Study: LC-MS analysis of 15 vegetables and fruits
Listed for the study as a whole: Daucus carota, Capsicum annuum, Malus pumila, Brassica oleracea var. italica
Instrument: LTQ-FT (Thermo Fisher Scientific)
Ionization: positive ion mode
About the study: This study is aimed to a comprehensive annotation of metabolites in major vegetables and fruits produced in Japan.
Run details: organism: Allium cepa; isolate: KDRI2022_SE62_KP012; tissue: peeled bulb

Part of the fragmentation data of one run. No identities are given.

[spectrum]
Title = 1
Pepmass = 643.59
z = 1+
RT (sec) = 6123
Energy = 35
   mass/charge       Relative
        201.23             66
        287.01             65
        308.56             77
        335.48            303
        336.39            179
        337.34            232
        338.15             87
        355.12             70
        372.79             75
        431.21            118
        433.99             66
        445.40             82
        497.91             67
        557.33             69
        571.47            149
        581.37            117
        587.54             82
        595.95            118
        609.97             79
        613.22             86
        627.44            999
        628.43             94

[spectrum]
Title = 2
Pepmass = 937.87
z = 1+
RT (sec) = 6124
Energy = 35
   mass/charge       Relative
        417.27            999
        431.00            360
        434.91            129
        572.41            122
        642.26            178
        663.44            178
        685.51            218
        721.32            135
        749.55            147
        752.40            142
        754.22            122
        756.62            162
        790.13            115
        793.58            151
        803.95            117
        813.53            146
        835.73            125
        891.94            189
        895.36            115
        901.71            253
        919.60            345
        937.77            261

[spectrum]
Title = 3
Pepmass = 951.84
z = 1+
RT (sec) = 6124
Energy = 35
   mass/charge       Relative
        350.07             18
        418.97             51
        431.22            146
        449.55             25
        535.31             18
        571.18             35
        581.06             24
        624.71             29
        640.82             19
        683.05             57
        697.55             76
        701.36            106
        709.85             17
        763.74             26
        769.87             19
        805.76             18
        860.22             30
        877.03             40
        933.25             58
        935.26            149
        935.88            999
        951.84            163

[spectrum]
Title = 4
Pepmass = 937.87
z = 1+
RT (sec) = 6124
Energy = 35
   mass/charge       Relative
        281.18            149
        305.08             89
        415.69            128
        417.14            999
        418.09            592
        429.54             99
        431.17            563
        432.15            275
        433.52            129
        435.03            419
        446.32             82
        448.43             79
        449.17            157
        451.21            151
        502.28             92
        608.50             85
        685.52             78
        797.09             80
        889.15             77
        892.21             78
        920.56             73
        922.13             73

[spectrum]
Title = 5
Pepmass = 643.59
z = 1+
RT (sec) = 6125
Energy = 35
   mass/charge       Relative
        295.26            206
        309.04             95
        335.36            426
        336.48            436
        337.47            355
        338.43            114
        399.11            124
        439.08             96
        475.24            119
        499.11            191
        513.45            248
        518.19            134
        541.93            131
        559.29            300
        560.16            113
        574.44            137
        585.64            131
        587.50            153
        596.20            114
        601.68            104
        613.82            164
        627.44            999

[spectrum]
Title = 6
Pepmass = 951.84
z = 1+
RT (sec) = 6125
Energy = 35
   mass/charge       Relative
        431.30             64
        433.18            109
        434.05             71
        450.06             76
        504.46             62
        545.31             45
        594.72             55
        610.02             63
        622.74             51
        639.23            100
        641.50            105
        671.59             46
        677.57             89
        701.30             56
        702.75             99
        771.37             58
        865.77             62
        893.80             52
        925.85             59
        935.75            135
        937.00            691
        937.80            999

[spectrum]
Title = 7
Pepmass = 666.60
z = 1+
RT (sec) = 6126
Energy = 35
   mass/charge       Relative
        207.03             99
        295.14            131
        311.31            151
        337.29            143
        367.16            135
        389.32            396
        397.10            117
        398.77            178
        407.13            182
        410.42            100
        415.19            102
        444.97            176
        481.25            100
        553.22            116
        593.52            151
        609.59            177
        611.49            161
        618.11            237
        621.83             98
        631.39             95
        636.49            191
        649.43            999

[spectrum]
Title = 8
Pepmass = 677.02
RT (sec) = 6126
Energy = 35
   mass/charge       Relative
        261.15            105
        281.09            143
        283.25            152
        291.34            105
        323.05            145
        361.19             98
        369.03            102
        477.28            133
        515.33            147
        572.87             94
        580.61             94
        594.97             93
        608.87            126
        612.90             99
        627.36            128
        630.35            135
        631.34            164
        635.16            104
        640.41            363
        645.49             99
        658.38            999
        659.07            436

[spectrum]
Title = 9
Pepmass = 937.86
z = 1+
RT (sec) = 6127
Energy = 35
   mass/charge       Relative
        283.15            170
        323.20            124
        350.80            100
        415.17            132
        417.00            999
        418.20            338
        430.89            321
        432.05             87
        433.83             94
        435.09            279
        436.15            181
        448.96            309
        449.79             84
        458.43            145
        610.66            115
        641.61             92
        685.84            190
        725.19             88
        850.58            123
        879.15             96
        893.82             95
        902.26            101

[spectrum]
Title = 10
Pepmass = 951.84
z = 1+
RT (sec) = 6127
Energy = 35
   mass/charge       Relative
        431.17            133
        432.04             66
        487.28             45
        487.92             70
        520.91             40
        653.76             50
        697.51             51
        701.27             88
        702.30             83
        755.26             47
        756.13             35
        767.27             48
        792.39             51
        825.54             46
        843.43             70
        862.67             40
        893.87             74
        918.73             34
        935.12            175
        935.91            524
        936.73            999
        952.07             37

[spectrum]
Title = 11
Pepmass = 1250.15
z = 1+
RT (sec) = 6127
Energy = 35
   mass/charge       Relative
        504.52             28
        609.42             25
        723.65             42
        732.53             62
        738.40             21
        743.48            149
        885.84             41
        981.49            189
        986.08             62
        995.05             98
        995.95             84
       1009.10             38
       1013.02             62
       1013.68             42
       1147.39             32
       1175.33             63
       1207.36             85
       1220.79             51
       1231.87            141
       1233.83            999
       1234.52             44
       1249.75             66

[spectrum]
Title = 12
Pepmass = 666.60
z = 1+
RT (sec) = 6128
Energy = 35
   mass/charge       Relative
        309.14            128
        373.33            109
        389.17            177
        393.38            117
        399.60            108
        414.86            113
        459.21            162
        477.21            111
        507.39            180
        537.26            210
        597.40            174
        600.38            263
        611.11            157
        617.51            128
        618.37            124
        631.19            132
        635.33            232
        636.54            342
        639.69            109
        646.99            129
        648.93            280
        649.60            999

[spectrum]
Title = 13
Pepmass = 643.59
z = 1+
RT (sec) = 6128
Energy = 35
   mass/charge       Relative
        223.23             73
        231.20             74
        252.22             76
        266.95            125
        310.82            189
        315.24             70
        335.44            999
        336.45            919
        337.41            108
        343.13             81
        357.08             73
        369.20             79
        373.03            170
        383.16             73
        421.45             83
        477.11             89
        545.25             88
        559.68            105
        583.40             78
        585.00            120
        626.57            529
        627.40            124

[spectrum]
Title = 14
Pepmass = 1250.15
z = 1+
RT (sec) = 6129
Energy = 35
   mass/charge       Relative
        491.18             16
        531.89             17
        570.38             13
        728.97             24
        743.47            161
        744.21             15
        981.45            209
        982.48             38
        995.57            577
        996.65             38
        997.50             32
       1012.64             46
       1013.59             18
       1014.22             17
       1014.92             14
       1190.81             11
       1233.78            999
       1234.92             72

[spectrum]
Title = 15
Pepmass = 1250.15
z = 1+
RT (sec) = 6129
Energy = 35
   mass/charge       Relative
        463.21             50
        491.22             27
        636.21             21
        653.32             29
        657.62             21
        729.57             39
        743.45            126
        811.54             35
        935.62             38
        958.54             30
        966.88             40
        981.65            207
        994.99             35
        995.62            335
        996.31             26
       1012.99             30
       1043.47             25
       1052.88             22
       1082.28             40
       1173.58             29
       1205.17             56
       1233.84            999

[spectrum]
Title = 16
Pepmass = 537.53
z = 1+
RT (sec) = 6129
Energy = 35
   mass/charge       Relative
        281.29            999
        282.32            299
        298.67             10
        299.34            222
        519.03             11
        519.64             73

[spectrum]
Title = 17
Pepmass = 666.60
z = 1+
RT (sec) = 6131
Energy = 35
   mass/charge       Relative
        337.16             98
        354.41            128
        389.28            191
        395.34             78
        471.50             67
        481.90            125
        493.50             90
        567.36            107
        569.66             60
        582.27             73
        586.64             68
        593.21            170
        597.20            189
        603.41             91
        610.97             80
        617.09             72
        618.45            221
        621.54            142
        625.62             70
        635.51             80
        649.46            999
        650.60            115

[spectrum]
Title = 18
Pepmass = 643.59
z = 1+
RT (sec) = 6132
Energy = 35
   mass/charge       Relative
        189.23             67
        308.54             82
        309.46             67
        310.52             89
        335.36            999
        336.47            720
        337.48            500
        390.24             64
        403.73             78
        453.44             69
        459.48            125
        466.07            109
        489.55             95
        503.57             64
        523.31             95
        530.69            115
        577.25             76
        595.11             84
        608.52            102
        609.66             71
        613.02             62
        626.42            202

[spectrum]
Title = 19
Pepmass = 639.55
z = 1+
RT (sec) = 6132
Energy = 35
   mass/charge       Relative
        203.20             43
        205.01            105
        216.19             36
        308.45             45
        333.35             42
        355.44             42
        369.40            125
        371.38            361
        375.23             55
        387.21            119
        389.25            837
        390.73             44
        406.33             56
        406.97            315
        414.51             35
        429.64             56
        430.40             41
        477.37             54
        603.59             49
        608.50             60
        611.52            370
        621.43            999

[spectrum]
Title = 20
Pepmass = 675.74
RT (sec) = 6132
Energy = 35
   mass/charge       Relative
        258.33            148
        277.18             95
        311.01             92
        328.88            150
        447.32             79
        464.56            122
        503.90            176
        529.50             76
        559.55             77
        590.42             88
        613.18            154
        615.47             98
        617.33            229
        629.20            139
        630.32             97
        634.37            160
        639.13            129
        639.83            209
        643.33            146
        657.56            999
        658.34            226
        675.73            137

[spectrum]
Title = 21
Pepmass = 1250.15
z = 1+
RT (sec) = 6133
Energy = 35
   mass/charge       Relative
        729.41             46
        742.87             32
        743.49            105
        744.38             20
        762.11             10
        981.63            227
        982.51             15
        995.07             54
        995.68            464
        996.49             24
        997.42             11
       1012.78             36
       1013.64             50
       1232.38             21
       1233.79            999
       1234.82             90

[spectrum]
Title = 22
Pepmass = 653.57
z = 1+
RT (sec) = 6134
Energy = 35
   mass/charge       Relative
        200.97            210
        204.97            134
        215.01            179
        219.11            138
        229.06            127
        327.33            123
        333.22            136
        341.25             90
        345.14            112
        355.36            250
        369.35            155
        371.38            149
        373.01             94
        383.29            999
        389.21            295
        401.30            294
        443.43             91
        599.64            105
        611.43            110
        634.37             88
        635.44            852
        636.77            109

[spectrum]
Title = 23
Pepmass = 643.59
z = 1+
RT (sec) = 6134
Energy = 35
   mass/charge       Relative
        275.31             80
        283.41             88
        287.15             87
        335.40            999
        336.39            689
        337.38            340
        366.30             73
        392.34             90
        428.11             83
        451.05            106
        501.23             71
        526.45             64
        547.45            144
        549.29             77
        556.05             74
        577.09            447
        594.72             91
        598.80             78
        603.35             71
        609.51            107
        626.33            513
        627.37            146

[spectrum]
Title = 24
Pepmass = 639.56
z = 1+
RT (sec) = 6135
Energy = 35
   mass/charge       Relative
        187.03             79
        189.01             64
        249.23             35
        331.02             33
        333.36             54
        369.26            159
        371.31            343
        373.25             54
        386.80             44
        389.25            737
        406.77            362
        425.04             37
        497.34             49
        509.36             30
        563.07             50
        576.29             47
        590.39             62
        603.61             75
        607.50             77
        611.54            501
        621.39            999
        622.19             44

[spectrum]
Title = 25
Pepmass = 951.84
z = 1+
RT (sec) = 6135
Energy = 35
   mass/charge       Relative
        430.80            165
        431.89             75
        435.19             68
        448.90             81
        450.98             52
        516.52             75
        650.20            125
        671.58            133
        679.28             94
        699.47            169
        703.43             57
        849.53             91
        850.53             49
        852.89             60
        857.80             79
        893.49             62
        895.95            161
        917.02            102
        919.33             48
        935.90            243
        936.70            575
        937.87            999

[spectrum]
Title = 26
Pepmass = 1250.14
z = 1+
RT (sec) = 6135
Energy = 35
   mass/charge       Relative
        476.90             13
        491.31             21
        715.10             11
        729.26             40
        743.33            189
        744.13             20
        759.69             13
        761.06             18
        794.12             11
        981.48            223
        982.50             59
        995.08            152
        995.69            479
        996.41             53
        998.88             14
       1000.08             10
       1013.27             21
       1013.97             14
       1062.40             13
       1233.80            999
       1234.86             96

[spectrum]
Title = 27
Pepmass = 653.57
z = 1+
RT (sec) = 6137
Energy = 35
   mass/charge       Relative
        186.96            104
        190.79             97
        201.06            151
        215.11            229
        218.88             97
        229.08            136
        271.16             95
        299.13            100
        319.20             86
        333.26             85
        341.32            106
        345.10             84
        351.10            156
        355.21            265
        369.21            251
        371.49            133
        383.28            999
        389.37            203
        401.16            383
        604.45             97
        634.67            202
        635.61            748

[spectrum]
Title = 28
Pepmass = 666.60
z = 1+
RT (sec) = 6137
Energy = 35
   mass/charge       Relative
        281.31            187
        310.34            505
        389.04            245
        418.35            207
        535.02            206
        541.39            135
        571.78            143
        587.40            143
        600.86            143
        601.60            355
        603.26            118
        605.44            149
        608.61            133
        614.91            178
        619.65            240
        622.63            459
        632.65            264
        633.67            120
        636.74            367
        640.62            125
        649.63            440
        650.65            999

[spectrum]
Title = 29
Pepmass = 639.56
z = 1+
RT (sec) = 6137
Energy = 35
   mass/charge       Relative
        187.03             40
        201.02             48
        249.25            106
        283.24             42
        333.60             79
        335.37             41
        369.38            104
        371.18            421
        373.35             38
        387.40             69
        389.16            613
        390.80             63
        405.57             75
        406.45            163
        407.07            224
        455.33             40
        563.05             72
        579.41             45
        590.36             61
        603.33             95
        611.51            348
        621.40            999

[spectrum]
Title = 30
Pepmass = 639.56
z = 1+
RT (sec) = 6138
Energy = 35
   mass/charge       Relative
        247.25             71
        265.13             67
        282.30            926
        308.34            142
        333.43            861
        369.17            159
        371.28            251
        372.34            302
        373.09             88
        389.25            459
        390.30            524
        392.44             66
        406.92            247
        408.07             63
        573.24            115
        576.95             86
        591.24            204
        594.69            999
        611.49            383
        612.50            384
        621.47            465
        622.41            799

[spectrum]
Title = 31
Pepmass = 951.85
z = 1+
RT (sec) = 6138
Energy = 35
   mass/charge       Relative
        431.09            172
        432.34             81
        433.08             51
        490.43             44
        520.30             48
        559.28             69
        576.41             87
        625.69             70
        702.70            130
        703.51            162
        707.68             68
        737.81             55
        774.66             46
        786.54             65
        836.73             81
        868.30             54
        879.39             78
        903.45             77
        909.64             45
        935.62            209
        936.71            280
        937.80            999

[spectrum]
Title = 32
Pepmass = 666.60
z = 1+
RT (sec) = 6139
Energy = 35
   mass/charge       Relative
        283.15            118
        295.20             94
        329.22            254
        408.38            110
        415.60            120
        440.21             96
        489.40            102
        569.81            110
        577.46             99
        581.74            120
        599.28            322
        603.24             99
        609.17            190
        610.31            354
        617.40            999
        631.13            206
        634.44            413
        635.41            317
        639.82            120
        647.16            173
        648.10            462
        648.73            479

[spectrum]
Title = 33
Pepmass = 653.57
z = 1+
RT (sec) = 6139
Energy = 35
   mass/charge       Relative
        187.08             69
        201.07            413
        205.05            102
        215.07            198
        229.12            114
        232.97            102
        242.97            111
        319.24             67
        327.37             96
        333.28            103
        341.04            100
        355.25            208
        369.34            188
        371.30             80
        373.18            101
        383.22            999
        389.39            243
        401.22            306
        406.90             71
        623.03            104
        634.73            294
        635.52            642

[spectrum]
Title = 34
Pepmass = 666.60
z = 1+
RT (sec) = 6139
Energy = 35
   mass/charge       Relative
        279.21            145
        310.16            381
        418.43            155
        526.28            153
        531.19            200
        561.42            145
        564.13            200
        573.51            190
        577.21            156
        583.41            147
        587.39            209
        593.56            222
        601.41            476
        605.20            477
        618.12            152
        619.51            383
        622.65            742
        623.43            226
        633.52            273
        637.16            449
        650.29            999
        651.41            384

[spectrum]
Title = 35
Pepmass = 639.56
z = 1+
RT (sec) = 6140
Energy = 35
   mass/charge       Relative
        265.23             80
        282.32            999
        301.51             95
        333.36            821
        335.51            134
        369.93             86
        371.29            404
        372.24            101
        389.24            405
        390.42            174
        407.06            155
        408.03            191
        555.40            109
        573.24            159
        580.45             74
        591.31            147
        594.60            681
        611.50            141
        612.44            323
        621.46            388
        622.46            872
        623.61             90

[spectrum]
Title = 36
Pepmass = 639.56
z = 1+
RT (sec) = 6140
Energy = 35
   mass/charge       Relative
        186.90            106
        271.16             63
        282.26            274
        283.32            246
        308.34            148
        333.29            999
        334.40            460
        335.45            718
        372.18             75
        373.31            187
        388.03            101
        390.10            238
        391.07             89
        468.54             66
        563.16             70
        567.37             96
        574.28             86
        595.58            625
        605.36             80
        613.48            213
        622.32            286
        623.45            588

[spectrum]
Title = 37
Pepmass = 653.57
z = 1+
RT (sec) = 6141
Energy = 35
   mass/charge       Relative
        187.03             84
        200.98            242
        202.09             87
        215.05            145
        218.93            182
        299.23             75
        327.24             87
        333.44             87
        341.25             83
        355.35            311
        369.23            199
        371.25            113
        383.26            999
        384.16            328
        389.28            197
        401.29            300
        402.37             70
        406.92             77
        587.15             70
        604.74             63
        635.35             68
        636.32            262

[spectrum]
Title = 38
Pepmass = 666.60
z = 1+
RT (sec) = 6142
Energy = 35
   mass/charge       Relative
        198.17            167
        281.08            157
        314.15            116
        361.34            121
        408.11            164
        453.11             98
        459.24             97
        480.13            101
        489.55             95
        511.78            115
        573.43            100
        583.49            104
        601.35            492
        603.29             87
        614.43            172
        619.47            389
        621.82            103
        622.61            129
        624.10            124
        637.10            242
        650.48            999
        651.55            214

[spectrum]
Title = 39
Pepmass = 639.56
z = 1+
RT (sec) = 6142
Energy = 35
   mass/charge       Relative
        205.02            112
        282.20            966
        333.40            999
        335.39             94
        369.27            125
        370.17            118
        371.24            351
        372.29            150
        388.56            188
        389.24            333
        390.12            177
        406.46            170
        407.90            125
        573.38            113
        577.10             79
        591.35            249
        594.66            889
        609.33            104
        611.42            234
        612.60            288
        621.41            401
        622.51            946

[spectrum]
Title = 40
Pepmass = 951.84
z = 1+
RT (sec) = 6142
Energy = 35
   mass/charge       Relative
        268.08             53
        430.89            148
        433.24             91
        451.16            132
        521.90            105
        545.25             54
        587.63             55
        615.39             65
        663.41            107
        671.81             54
        691.61             70
        702.24             92
        709.86             95
        749.63             50
        756.02             48
        833.35             49
        840.22             58
        895.85             79
        907.29             52
        918.71             64
        936.66            218
        937.68            999

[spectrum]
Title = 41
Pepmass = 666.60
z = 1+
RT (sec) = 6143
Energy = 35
   mass/charge       Relative
        192.98            120
        292.87             73
        321.50             82
        459.38            131
        489.27             72
        491.08            101
        494.20             86
        565.44             73
        575.54             75
        589.37             86
        599.49            293
        603.32            310
        606.76             86
        609.49            124
        610.34            153
        617.25            782
        620.19            215
        634.56            254
        635.30            166
        646.65            115
        648.32            999
        649.34            249

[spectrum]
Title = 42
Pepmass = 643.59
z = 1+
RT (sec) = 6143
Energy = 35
   mass/charge       Relative
        235.19             25
        301.24             60
        308.34             68
        309.30             34
        331.36             30
        333.42             24
        335.35            999
        336.36            306
        337.41             49
        356.11             41
        424.21             24
        527.36             30
        555.21             24
        572.28             29
        573.09             36
        576.12             37
        583.30             34
        594.40             32
        597.16             38
        612.33             39
        625.34            103
        626.31             48

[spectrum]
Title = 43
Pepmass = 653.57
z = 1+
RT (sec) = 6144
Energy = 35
   mass/charge       Relative
        201.00            280
        214.94            182
        216.07             89
        219.10            228
        232.86            104
        243.06            108
        323.41             92
        341.20            110
        342.13             99
        355.27            182
        369.40            174
        370.42             92
        383.25            999
        384.31            578
        389.16            281
        401.11            464
        402.13            132
        406.83            242
        407.87             92
        635.52            148
        636.45            435
        637.34             86

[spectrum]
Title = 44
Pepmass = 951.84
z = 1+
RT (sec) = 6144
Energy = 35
   mass/charge       Relative
        430.82             93
        431.48             29
        432.53             44
        433.53             22
        442.85             29
        447.02             24
        449.04             51
        472.34             67
        659.43             22
        669.74             31
        683.19             28
        695.00             24
        701.37             47
        732.14             30
        755.33             30
        816.84             25
        846.16             42
        858.65             35
        884.83             24
        934.66            112
        935.73            381
        936.71            999

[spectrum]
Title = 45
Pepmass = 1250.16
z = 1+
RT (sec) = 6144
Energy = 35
   mass/charge       Relative
        448.69             38
        496.28             53
        743.47             44
        745.52             56
        755.27             43
        765.61             38
        895.55             28
        981.60            571
        995.47            129
        997.69             51
       1059.61             28
       1129.65             31
       1221.06             44
       1233.64            999
       1234.37             67
       1250.29            464

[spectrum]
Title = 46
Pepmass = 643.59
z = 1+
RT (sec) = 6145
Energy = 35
   mass/charge       Relative
        227.71             23
        283.27             33
        301.40             44
        308.52             28
        309.23             37
        327.48             27
        335.37            999
        336.34            324
        337.36             53
        355.59             30
        379.30             28
        410.23             38
        457.66             22
        527.15             23
        569.79             22
        572.90             83
        576.56             56
        585.52             22
        597.63             35
        625.47            245
        626.46             22
        643.55             36

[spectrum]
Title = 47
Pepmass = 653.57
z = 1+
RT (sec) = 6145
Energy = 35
   mass/charge       Relative
        187.03             80
        201.01            258
        203.00             58
        215.06            165
        243.10             81
        299.18             91
        333.25            140
        334.30             58
        341.24             81
        355.29            174
        369.25             99
        373.17             59
        383.20            999
        384.42            300
        388.63             62
        389.39             91
        401.25            215
        406.73             94
        559.36             88
        605.46            203
        635.65            146
        636.43            218

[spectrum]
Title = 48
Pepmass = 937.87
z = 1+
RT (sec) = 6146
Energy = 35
   mass/charge       Relative
        303.33            108
        359.53            142
        390.80             97
        417.19            999
        431.07            199
        434.79            197
        448.52            143
        548.22             95
        599.23             97
        625.51            754
        642.86            262
        647.35            113
        649.04            113
        669.50            126
        685.69            200
        817.26            114
        859.46            127
        863.98            116
        891.77            192
        900.89            106
        910.84             87
        919.67            260

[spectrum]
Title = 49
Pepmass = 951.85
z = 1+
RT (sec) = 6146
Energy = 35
   mass/charge       Relative
        431.24            118
        447.29             40
        488.85             37
        583.26             28
        594.67             23
        655.28             41
        669.37             22
        670.71             20
        684.55             28
        697.80             32
        701.29            122
        723.97             24
        775.74             20
        831.91             30
        841.95             21
        842.69             36
        862.41             28
        902.40             41
        909.94             21
        933.40             52
        935.83            999
        951.67             74

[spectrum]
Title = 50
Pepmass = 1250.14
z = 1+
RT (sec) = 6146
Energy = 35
   mass/charge       Relative
        545.45             92
        673.53             37
        689.55             59
        717.51             63
        743.17             91
        745.39             58
        766.31             71
        769.95             52
        784.33             65
        917.57             78
        981.38            350
        995.72            422
        999.83             33
       1073.81             46
       1087.48             61
       1099.58             83
       1157.53             46
       1214.75             61
       1215.57             43
       1220.78             48
       1233.64            999
       1234.27             40

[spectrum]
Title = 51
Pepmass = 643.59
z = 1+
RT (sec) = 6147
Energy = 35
   mass/charge       Relative
        245.05             41
        271.01             32
        301.03             53
        308.48             78
        327.23             49
        334.39             44
        335.47            999
        336.46            255
        337.50             53
        446.07             31
        527.07             46
        558.52             55
        573.16             48
        576.29             34
        585.47             30
        594.28             87
        599.17             55
        607.52             55
        615.65             48
        625.34            162
        626.22             58
        643.52             54

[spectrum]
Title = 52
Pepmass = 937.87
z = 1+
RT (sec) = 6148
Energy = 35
   mass/charge       Relative
        317.22            103
        359.30             88
        417.14            999
        417.79            190
        431.12            427
        449.18            127
        458.17            107
        472.13            110
        472.98             76
        563.63             74
        613.68             68
        625.57            726
        642.83            127
        685.61            249
        767.54            116
        804.43             97
        857.34             72
        876.39            159
        877.11            260
        878.54             75
        902.62             88
        919.56            355

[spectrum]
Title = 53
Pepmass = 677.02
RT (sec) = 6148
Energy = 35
   mass/charge       Relative
        237.07            168
        255.22            160
        283.16            185
        293.21            130
        294.99            198
        407.06            117
        467.08            203
        507.21            148
        547.24            109
        568.69            111
        576.34            199
        587.32            130
        595.06            246
        606.49            163
        627.20            209
        630.69            116
        638.45            213
        641.25            284
        645.58            114
        648.81            141
        658.54            999
        659.47            414

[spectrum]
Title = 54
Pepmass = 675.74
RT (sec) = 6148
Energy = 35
   mass/charge       Relative
        253.08            101
        357.15             78
        406.06             72
        407.39            147
        515.56             96
        543.13            116
        545.53             79
        565.07             73
        573.57            110
        587.61             71
        601.11             80
        612.51             82
        613.68            134
        615.54            243
        617.75            213
        621.52            153
        623.36            114
        639.58            109
        643.37             78
        657.49            999
        658.42            195
        675.50            227

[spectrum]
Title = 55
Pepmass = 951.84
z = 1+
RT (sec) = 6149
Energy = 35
   mass/charge       Relative
        394.33             24
        430.99            106
        448.97             16
        464.61             17
        477.61             15
        557.40             15
        585.86             30
        696.94             24
        697.76             40
        701.40            189
        719.56             14
        737.81             27
        740.66             22
        857.19             21
        863.57             21
        865.51             18
        905.24             15
        907.20             24
        917.45             17
        933.98             38
        935.91            999
        951.74             71

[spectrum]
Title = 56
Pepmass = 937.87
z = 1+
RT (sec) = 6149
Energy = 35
   mass/charge       Relative
        376.99             72
        395.07             76
        405.43             88
        417.09            999
        431.21            159
        435.30             77
        458.21            165
        625.36            380
        625.98             70
        684.21             73
        687.33             66
        743.61             64
        749.75             84
        769.98            120
        810.93             77
        863.58            101
        869.40             81
        901.84             87
        909.61             73
        919.70             70
        936.29             66
        937.74            251

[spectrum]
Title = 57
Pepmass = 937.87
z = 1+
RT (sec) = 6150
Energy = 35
   mass/charge       Relative
        332.82             95
        415.06             84
        417.07            999
        418.17            212
        428.89            185
        431.12            402
        432.07             96
        435.39             98
        448.99            197
        459.50            110
        514.25            117
        550.24            172
        626.35            147
        643.59             84
        684.69            268
        686.63             80
        700.51            186
        761.63            124
        786.66             89
        854.24             98
        864.58            210
        892.73            103

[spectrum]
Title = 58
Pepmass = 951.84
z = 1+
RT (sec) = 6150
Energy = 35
   mass/charge       Relative
        295.56             22
        375.27             26
        396.86             32
        431.22            105
        450.93             44
        513.57             32
        551.32             33
        567.34             70
        575.15             23
        625.37             38
        681.74             23
        701.10             57
        839.06             19
        880.95             31
        913.29             29
        915.88             76
        917.47             30
        933.57             34
        934.35             32
        935.21             20
        935.84            999
        952.07             42

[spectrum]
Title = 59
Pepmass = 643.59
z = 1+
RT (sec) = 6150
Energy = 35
   mass/charge       Relative
        215.14             60
        300.34             89
        319.33             63
        325.22             84
        326.86             90
        335.30            336
        336.34            155
        337.49            408
        438.49            105
        455.44             72
        459.37             77
        519.85             58
        557.54             75
        571.32             65
        585.36            116
        587.00            145
        596.14            117
        603.96             83
        609.11             91
        610.37             70
        627.56            999
        628.64            128

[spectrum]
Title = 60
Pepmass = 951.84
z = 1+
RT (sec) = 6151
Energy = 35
   mass/charge       Relative
        373.57             26
        425.61             29
        427.29             39
        429.20             30
        431.01            240
        433.41             57
        445.15             31
        466.33             26
        479.01             28
        607.29             45
        657.35             45
        697.28             63
        698.42            134
        702.04             26
        732.69             39
        751.64             56
        803.66             42
        867.78             26
        933.94             58
        935.31             93
        936.11             90
        936.82            999
